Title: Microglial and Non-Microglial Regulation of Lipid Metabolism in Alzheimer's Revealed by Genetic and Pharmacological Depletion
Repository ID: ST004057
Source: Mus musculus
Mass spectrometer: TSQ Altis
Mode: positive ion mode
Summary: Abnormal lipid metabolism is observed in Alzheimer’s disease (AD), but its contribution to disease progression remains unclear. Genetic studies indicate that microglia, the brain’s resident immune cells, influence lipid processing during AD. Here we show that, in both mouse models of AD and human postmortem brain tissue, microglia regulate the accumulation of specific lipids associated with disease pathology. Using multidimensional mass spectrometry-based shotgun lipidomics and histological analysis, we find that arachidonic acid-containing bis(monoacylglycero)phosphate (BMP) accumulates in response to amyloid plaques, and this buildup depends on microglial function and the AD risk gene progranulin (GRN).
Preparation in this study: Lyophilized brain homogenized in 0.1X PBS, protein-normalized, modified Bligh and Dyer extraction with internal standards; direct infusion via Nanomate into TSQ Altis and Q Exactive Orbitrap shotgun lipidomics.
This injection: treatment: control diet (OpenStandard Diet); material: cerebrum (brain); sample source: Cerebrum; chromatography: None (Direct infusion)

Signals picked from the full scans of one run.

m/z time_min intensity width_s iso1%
402.3 0.35 1.6e4 13 -
555.7 0.35 1.4e4 10 -
354.2 0.35 1.3e4 5 -
292.2 0.35 1.2e4 10 -
360.4 0.35 1.2e4 6 -
410.3 0.35 1.2e4 5 -
553.4 0.35 1.1e4 8 -
481.2 0.35 9.5e3 12 -
258.1 0.35 8.4e3 18 -
497.9 0.35 7.8e3 5 -
446.1 0.35 5.9e3 5 -
459.0 0.35 4.8e3 5 -
293.1 0.36 6.8e4 9 27
328.1 0.36 3.7e4 5 -
329.1 0.36 3.6e4 7 32
221.1 0.36 2.7e4 5 -
336.1 0.36 2.4e4 6 -
240.1 0.36 2.2e4 6 -
324.1 0.36 2.2e4 6 -
236.1 0.36 1.8e4 6 -
188.1 0.36 1.8e4 5 -
411.2 0.36 1.5e4 9 40
372.0 0.36 1.4e4 9 -
378.3 0.36 1.4e4 7 -
475.4 0.36 1.4e4 4 -
576.7 0.36 1.3e4 10 -
455.4 0.36 1.0e4 5 -
314.0 0.36 1.0e4 5 -
469.5 0.36 1.0e4 5 -
597.8 0.36 9.9e3 4 -
215.8 0.36 8.9e3 6 -
161.9 0.36 8.0e3 5 -
315.9 0.36 6.8e3 7 -
572.9 0.36 5.6e3 7 -
371.1 0.38 2.5e4 9 -
513.1 0.38 1.6e4 14 -
296.1 0.38 1.5e4 5 -
588.3 0.38 1.5e4 15 -
530.5 0.38 1.2e4 7 -
481.6 0.38 1.1e4 5 -
312.6 0.38 1.1e4 5 -
398.2 0.38 1.1e4 8 -
406.3 0.38 1.0e4 5 -
417.5 0.38 1.0e4 4 -
452.9 0.38 9.1e3 5 -
452.2 0.38 8.9e3 13 -
479.7 0.38 7.9e3 8 -
538.7 0.38 7.9e3 7 -
489.9 0.38 7.8e3 4 -
443.0 0.38 7.3e3 7 -
462.1 0.38 6.6e3 5 -
255.9 0.38 6.3e3 6 -
150.2 0.38 3.8e3 4 -
367.3 0.39 3.2e4 8 -
387.0 0.39 2.1e4 5 -
424.6 0.39 2.0e4 6 -
532.4 0.39 1.7e4 9 -
409.4 0.39 1.7e4 6 -
228.1 0.39 8.5e3 7 -
560.0 0.39 8.2e3 5 -
577.2 0.39 7.7e3 8 -
580.0 0.41 1.8e4 5 -
288.2 0.41 1.5e4 4 -
593.5 0.41 1.4e4 5 -
388.0 0.41 1.1e4 10 -
557.5 0.41 9.2e3 3 -
432.1 0.41 8.0e3 7 -
564.6 0.41 5.8e3 5 -
159.6 0.41 3.0e3 11 -
508.3 0.42 1.6e4 7 -
592.3 0.42 1.1e4 5 -
437.2 0.44 1.7e4 10 -
394.2 0.44 1.4e4 7 -
453.9 0.44 1.1e4 4 -
151.0 0.44 9.4e3 6 -
555.2 0.44 7.7e3 5 -
208.1 0.44 6.4e3 5 -
419.9 0.45 7.3e3 5 -
386.6 0.47 1.8e4 5 -
458.2 0.47 8.5e3 5 -
216.1 0.48 6.5e3 6 -
